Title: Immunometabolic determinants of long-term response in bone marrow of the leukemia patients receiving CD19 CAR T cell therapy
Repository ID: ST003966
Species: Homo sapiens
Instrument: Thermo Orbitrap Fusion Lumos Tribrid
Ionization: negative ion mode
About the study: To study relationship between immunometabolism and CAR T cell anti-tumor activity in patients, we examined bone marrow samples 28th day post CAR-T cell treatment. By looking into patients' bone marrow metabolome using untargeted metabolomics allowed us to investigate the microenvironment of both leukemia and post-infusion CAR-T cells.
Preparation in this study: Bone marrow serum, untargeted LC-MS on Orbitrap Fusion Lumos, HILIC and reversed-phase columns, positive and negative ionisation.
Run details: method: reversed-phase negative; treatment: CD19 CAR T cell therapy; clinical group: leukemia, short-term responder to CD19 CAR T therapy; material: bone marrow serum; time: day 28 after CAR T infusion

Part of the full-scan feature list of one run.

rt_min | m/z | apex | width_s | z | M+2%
1.37 | 348.168 | 7.0e5 | 3 | - | -
1.37 | 190.018 | 5.1e5 | 3 | - | -
1.37 | 135.895 | 4.8e5 | 4 | - | -
1.37 | 207.044 | 4.4e5 | 3 | - | -
1.37 | 122.894 | 4.0e5 | 8 | - | -
1.37 | 338.139 | 3.7e5 | 3 | - | -
1.37 | 473.297 | 3.4e5 | 2 | - | -
1.37 | 347.155 | 3.4e5 | 3 | - | -
1.37 | 394.174 | 3.3e5 | 3 | - | -
1.37 | 427.292 | 2.9e5 | 2 | - | -
1.37 | 250.065 | 2.4e5 | 4 | - | -
1.37 | 460.130 | 2.4e5 | 3 | 1 | -
1.37 | 252.061 | 2.4e5 | 4 | - | -
1.37 | 232.055 | 2.3e5 | 4 | - | -
1.37 | 276.065 | 2.1e5 | 4 | - | -
1.37 | 161.857 | 2.0e5 | 7 | - | -
1.37 | 240.036 | 2.0e5 | 4 | - | -
1.37 | 277.064 | 1.8e5 | 4 | - | -
1.37 | 154.919 | 1.8e5 | 18 | - | -
1.37 | 170.871 | 1.7e5 | 10 | - | -
1.37 | 341.148 | 1.7e5 | 3 | - | -
1.37 | 124.122 | 9.0e5 | 3 | - | -
1.37 | 117.929 | 6.1e5 | 14 | - | -
1.37 | 115.921 | 5.2e5 | 4 | - | -
1.37 | 141.913 | 3.7e5 | 4 | - | -
1.37 | 100.934 | 3.4e5 | 7 | - | -
1.37 | 123.946 | 3.0e5 | 4 | - | -
1.37 | 357.184 | 3.0e5 | 3 | - | -
1.37 | 215.027 | 2.2e5 | 3 | - | -
1.37 | 249.995 | 1.9e5 | 3 | - | -
1.37 | 242.033 | 1.8e5 | 4 | - | -
1.37 | 123.902 | 1.8e5 | 3 | - | -
1.37 | 260.023 | 1.8e5 | 3 | - | -
1.37 | 270.052 | 1.7e5 | 4 | - | -
1.37 | 225.055 | 1.7e5 | 3 | - | -
1.38 | 340.118 | 2.6e5 | 3 | - | -
1.38 | 339.105 | 1.9e5 | 3 | - | -
1.39 | 270.010 | 7.2e5 | 3 | - | -
1.39 | 278.910 | 6.8e5 | 3 | - | -
1.39 | 276.913 | 6.7e5 | 3 | - | -
1.39 | 259.981 | 5.3e5 | 3 | - | -
1.39 | 240.937 | 4.0e5 | 3 | - | -
1.39 | 267.110 | 3.1e5 | 3 | - | -
1.39 | 242.934 | 2.4e5 | 3 | - | -
1.39 | 161.046 | 2.4e5 | 150 | - | -
1.39 | 261.978 | 2.2e5 | 3 | - | -
1.39 | 164.927 | 2.1e5 | 11 | - | -
1.39 | 280.907 | 1.9e5 | 3 | - | -
1.40 | 144.967 | 7.2e5 | 4 | - | -
1.40 | 157.901 | 5.0e5 | 3 | - | -
1.40 | 154.996 | 3.3e5 | 4 | - | -
1.40 | 146.965 | 2.5e5 | 4 | - | -
1.41 | 183.848 | 5.7e5 | 3 | - | -
1.41 | 176.875 | 4.4e5 | 5 | - | -
1.41 | 185.845 | 3.8e5 | 3 | - | -
1.41 | 673.231 | 2.2e5 | 3 | 1 | -
1.41 | 148.880 | 1.9e5 | 4 | - | -
1.42 | 228.846 | 6.7e5 | 5 | - | -
1.42 | 230.843 | 4.6e5 | 5 | - | -
1.42 | 217.083 | 4.0e5 | 3 | - | -
1.42 | 239.065 | 2.3e5 | 3 | - | -
1.42 | 184.098 | 2.2e5 | 3 | - | -
1.42 | 241.824 | 1.9e5 | 4 | - | -
1.43 | 201.802 | 1.0e6 | 6 | - | -
1.43 | 132.918 | 2.5e5 | 13 | - | -
1.43 | 126.881 | 1.8e5 | 10 | - | -
1.43 | 196.811 | 1.8e5 | 4 | - | -
1.44 | 153.031 | 8.1e5 | 2 | - | -
1.44 | 146.082 | 7.6e5 | 3 | - | -
1.44 | 301.021 | 5.6e5 | 2 | - | -
1.44 | 166.018 | 4.1e5 | 3 | - | -
1.44 | 135.902 | 3.2e5 | 11 | - | -
1.44 | 187.109 | 3.0e5 | 3 | - | -
1.44 | 311.050 | 2.4e5 | 2 | - | -
1.44 | 114.952 | 2.3e5 | 9 | - | -
1.44 | 303.018 | 1.9e5 | 2 | - | -
1.44 | 162.894 | 1.7e5 | 13 | - | -
1.45 | 209.834 | 9.8e5 | 4 | - | -
1.45 | 217.866 | 8.7e5 | 4 | - | -
1.45 | 188.908 | 8.5e5 | 4 | - | -
1.45 | 225.897 | 7.8e5 | 4 | - | -
1.45 | 170.941 | 4.0e5 | 4 | - | -
1.45 | 190.905 | 3.7e5 | 4 | - | -
1.45 | 163.847 | 3.6e5 | 4 | - | -
1.45 | 161.850 | 3.5e5 | 4 | - | -
1.45 | 351.057 | 3.3e5 | 3 | - | -
1.45 | 227.894 | 2.8e5 | 4 | - | -
1.45 | 181.838 | 2.3e5 | 4 | - | -
1.45 | 160.913 | 2.2e5 | 4 | - | -
1.45 | 196.941 | 2.2e5 | 4 | - | -
1.46 | 222.811 | 6.3e5 | 4 | - | -
1.46 | 193.816 | 5.0e5 | 6 | - | -
1.46 | 219.845 | 4.9e5 | 6 | - | -
1.46 | 305.018 | 3.9e5 | 3 | - | -
1.46 | 172.937 | 3.8e5 | 4 | - | -
1.46 | 145.931 | 3.5e5 | 6 | - | -
1.46 | 207.931 | 3.5e5 | 4 | - | -
1.46 | 221.843 | 3.4e5 | 6 | - | -
1.46 | 174.956 | 3.1e5 | 8 | - | -
1.46 | 278.829 | 2.3e5 | 4 | - | -
1.46 | 203.844 | 2.2e5 | 4 | - | -
1.46 | 197.940 | 2.1e5 | 4 | - | -
1.46 | 200.933 | 1.7e5 | 4 | - | -
1.46 | 280.825 | 1.7e5 | 4 | - | -
1.46 | 199.936 | 1.7e5 | 4 | - | -
1.46 | 116.035 | 5.7e5 | 2 | - | -
1.46 | 245.078 | 5.4e5 | 2 | - | -
1.46 | 291.084 | 3.1e5 | 2 | - | -
1.46 | 281.055 | 3.0e5 | 2 | - | -
1.46 | 246.962 | 2.3e5 | 4 | - | -
1.47 | 320.959 | 1.1e6 | 2 | - | -
1.47 | 124.015 | 1.1e6 | 2 | - | -
1.47 | 235.009 | 1.1e6 | 2 | - | -
1.47 | 432.954 | 8.4e5 | 2 | - | -
1.47 | 414.990 | 8.4e5 | 2 | - | -
1.47 | 442.982 | 7.7e5 | 2 | - | -
1.47 | 311.944 | 5.6e5 | 2 | - | -
1.47 | 306.939 | 5.4e5 | 5 | - | -
1.47 | 379.013 | 4.8e5 | 4 | - | -
1.47 | 327.863 | 4.0e5 | 2 | - | -
1.47 | 329.860 | 3.7e5 | 4 | - | -
1.47 | 416.986 | 3.5e5 | 2 | - | -
1.47 | 459.915 | 2.5e5 | 2 | - | -
1.47 | 165.006 | 2.4e5 | 5 | - | -
1.47 | 386.216 | 2.4e5 | 3 | - | -
1.47 | 291.886 | 2.4e5 | 4 | - | -
1.47 | 292.894 | 2.3e5 | 2 | - | -
1.47 | 461.912 | 1.8e5 | 2 | - | -
1.48 | 264.988 | 1.2e6 | 3 | - | -
1.48 | 373.005 | 5.3e5 | 3 | - | -
1.48 | 424.946 | 5.2e5 | 2 | - | -
1.48 | 267.946 | 5.1e5 | 4 | - | -
1.48 | 166.014 | 4.8e5 | 3 | - | -
1.48 | 248.936 | 4.6e5 | 3 | - | -
1.48 | 423.938 | 4.3e5 | 2 | - | -
1.48 | 456.957 | 3.1e5 | 3 | - | -
1.48 | 563.011 | 3.1e5 | 2 | - | -
1.48 | 537.034 | 2.7e5 | 3 | - | -
1.48 | 434.974 | 2.7e5 | 2 | 1 | 68
1.48 | 426.944 | 2.6e5 | 2 | - | -
1.48 | 264.952 | 2.6e5 | 3 | - | -
1.48 | 419.002 | 2.2e5 | 2 | - | -
1.48 | 257.016 | 1.8e5 | 2 | - | -
1.49 | 286.175 | 1.2e6 | 2 | - | -
1.49 | 124.122 | 9.7e5 | 3 | - | -
1.49 | 454.203 | 9.2e5 | 2 | - | -
1.49 | 604.127 | 8.6e5 | 2 | - | -
1.49 | 174.041 | 8.4e5 | 2 | - | -
1.49 | 373.026 | 8.2e5 | 3 | - | -
1.49 | 606.129 | 7.6e5 | 2 | - | -
1.49 | 389.006 | 6.9e5 | 2 | - | -
1.49 | 602.125 | 6.9e5 | 2 | - | -
1.49 | 737.052 | 6.7e5 | 2 | - | -
1.49 | 603.127 | 6.3e5 | 2 | - | -
1.49 | 119.035 | 5.9e5 | 3 | - | -
1.49 | 286.970 | 5.8e5 | 4 | - | -
1.49 | 318.980 | 5.7e5 | 2 | - | -
1.49 | 601.125 | 5.3e5 | 2 | - | -
1.49 | 476.185 | 5.2e5 | 2 | - | -
1.49 | 345.941 | 4.9e5 | 3 | - | -
1.49 | 675.223 | 4.6e5 | 2 | - | -
1.49 | 384.933 | 4.0e5 | 2 | - | -
1.49 | 499.975 | 4.0e5 | 2 | - | -
1.49 | 420.124 | 3.1e5 | 2 | - | -
1.49 | 563.037 | 2.9e5 | 2 | - | -
1.49 | 196.143 | 2.9e5 | 2 | - | -
1.49 | 178.297 | 2.6e5 | 2 | - | -
1.49 | 254.982 | 2.3e5 | 5 | - | -
1.49 | 381.933 | 2.2e5 | 2 | - | -
1.49 | 116.072 | 2.0e5 | 3 | - | -
1.49 | 347.938 | 1.9e5 | 2 | - | -
1.50 | 412.983 | 1.1e6 | 2 | - | -
1.50 | 503.015 | 7.4e5 | 2 | - | -
1.50 | 101.024 | 6.8e5 | 4 | - | -
1.50 | 390.005 | 6.7e5 | 2 | - | -
1.50 | 421.978 | 5.3e5 | 3 | - | -
1.50 | 187.042 | 5.2e5 | 2 | - | -
1.50 | 372.024 | 5.2e5 | 2 | - | -
1.50 | 524.997 | 3.3e5 | 3 | - | -
1.50 | 269.879 | 3.2e5 | 2 | - | -
1.50 | 287.957 | 2.8e5 | 2 | - | -
1.50 | 188.950 | 2.8e5 | 4 | - | -
1.50 | 224.023 | 2.5e5 | 3 | - | -
1.50 | 341.005 | 2.0e5 | 2 | - | -
1.50 | 432.990 | 1.8e5 | 2 | - | -
1.51 | 311.010 | 4.7e5 | 3 | - | -
1.51 | 312.009 | 4.2e5 | 3 | - | -
1.51 | 229.972 | 3.8e5 | 3 | - | -
1.51 | 187.978 | 3.6e5 | 4 | - | -
1.51 | 155.952 | 3.4e5 | 4 | - | -
1.51 | 267.982 | 3.0e5 | 4 | - | -
1.51 | 257.028 | 3.0e5 | 3 | - | -
1.51 | 123.946 | 2.9e5 | 4 | - | -
1.51 | 368.994 | 2.9e5 | 2 | - | -
1.51 | 234.915 | 2.7e5 | 4 | - | -
1.51 | 232.976 | 2.5e5 | 4 | - | -
1.51 | 348.102 | 2.5e5 | 4 | - | -
1.51 | 307.035 | 2.5e5 | 4 | - | -
1.51 | 455.948 | 2.2e5 | 5 | - | -
1.51 | 406.996 | 2.2e5 | 3 | - | -
